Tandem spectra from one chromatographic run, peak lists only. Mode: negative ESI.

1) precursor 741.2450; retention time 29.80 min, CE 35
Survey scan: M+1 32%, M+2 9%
Mz <- c(309.1680)
y <- c(1.00)

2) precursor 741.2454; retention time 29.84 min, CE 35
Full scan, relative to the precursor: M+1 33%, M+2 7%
Mz <- c(309.1644)
y <- c(1.00)

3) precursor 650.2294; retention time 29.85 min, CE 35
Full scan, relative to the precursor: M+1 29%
Mz <- c(431.2546, 218.1328)
y <- c(1.00, 0.16)

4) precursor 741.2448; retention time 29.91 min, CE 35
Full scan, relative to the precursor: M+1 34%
Mz <- c(309.1562)
y <- c(1.00)

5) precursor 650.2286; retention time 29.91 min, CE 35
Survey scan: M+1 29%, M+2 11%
Mz <- c(431.2023, 218.0640)
y <- c(1.00, 0.14)

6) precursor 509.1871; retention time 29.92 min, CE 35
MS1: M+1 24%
Mz <- c(311.0588, 462.4581, 463.2040, 293.1033, 220.7879, 190.9886, 465.2224, 148.8380, 160.9273)
y <- c(1.00, 0.24, 0.16, 0.11, 0.07, 0.03, 0.03, 0.03, 0.02)

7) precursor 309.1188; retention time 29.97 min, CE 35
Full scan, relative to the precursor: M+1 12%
Mz <- c(263.1713, 118.9490, 112.9177, 143.0374, 100.9625, 179.0340, 147.0512, 130.9930, 161.0088, 88.9596, 148.9297, 125.0734, 272.0866, 181.0644, 299.2532, 290.7868, 173.1492, 94.8835, 225.1039, 237.1255, 223.0466)
y <- c(1.00, 0.95, 0.70, 0.49, 0.39, 0.36, 0.30, 0.22, 0.15, 0.09, 0.07, 0.05, 0.04, 0.04, 0.04, 0.03, 0.03, 0.03, 0.02, 0.02, 0.02)

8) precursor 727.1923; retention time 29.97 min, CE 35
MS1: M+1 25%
Mz <- c(709.2117, 623.2253, 387.0385, 405.0454, 321.1425, 302.9898, 581.1118, 685.2297)
y <- c(1.00, 0.13, 0.07, 0.06, 0.05, 0.04, 0.04, 0.02)

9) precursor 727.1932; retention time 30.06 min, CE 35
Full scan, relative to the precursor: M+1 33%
Mz <- c(709.1655, 623.2011, 387.0825, 405.0928, 321.0214, 302.9727, 432.2287, 581.0738, 431.3290)
y <- c(1.00, 0.11, 0.09, 0.07, 0.06, 0.04, 0.04, 0.03, 0.03)

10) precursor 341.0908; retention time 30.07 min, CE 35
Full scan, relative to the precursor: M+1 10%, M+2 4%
Mz <- c(113.0313, 161.0148, 143.0343, 179.0190, 100.9848, 118.9445, 158.9816, 130.9139, 249.1394, 148.9694, 125.1270, 295.0455, 135.1344, 322.8433, 237.0432, 129.0635)
y <- c(1.00, 0.77, 0.70, 0.62, 0.59, 0.50, 0.24, 0.18, 0.09, 0.08, 0.07, 0.06, 0.04, 0.03, 0.03, 0.02)

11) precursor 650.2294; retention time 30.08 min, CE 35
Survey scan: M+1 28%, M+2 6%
Mz <- c(431.1641, 218.1724)
y <- c(1.00, 0.17)

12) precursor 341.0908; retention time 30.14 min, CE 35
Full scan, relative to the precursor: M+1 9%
Mz <- c(118.9946, 161.0791, 179.0435, 113.0447, 100.9214, 142.9946, 130.9706, 249.0890, 159.0574, 323.1011, 295.2390, 149.1428, 125.0462, 135.0258, 133.0632, 186.9625)
y <- c(1.00, 0.94, 0.93, 0.81, 0.71, 0.61, 0.23, 0.23, 0.22, 0.14, 0.12, 0.10, 0.08, 0.05, 0.05, 0.02)

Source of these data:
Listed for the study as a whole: Petroselinum crispum, blank sample
Acquired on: LTQ-FT (Thermo Fisher Scientific)
Sample: tissue: shoot; organism: Petroselinum crispum; cultivar: Paramount; treatment: cultivation shelf grown
Dataset: LC-MS analysis of parsley
Repository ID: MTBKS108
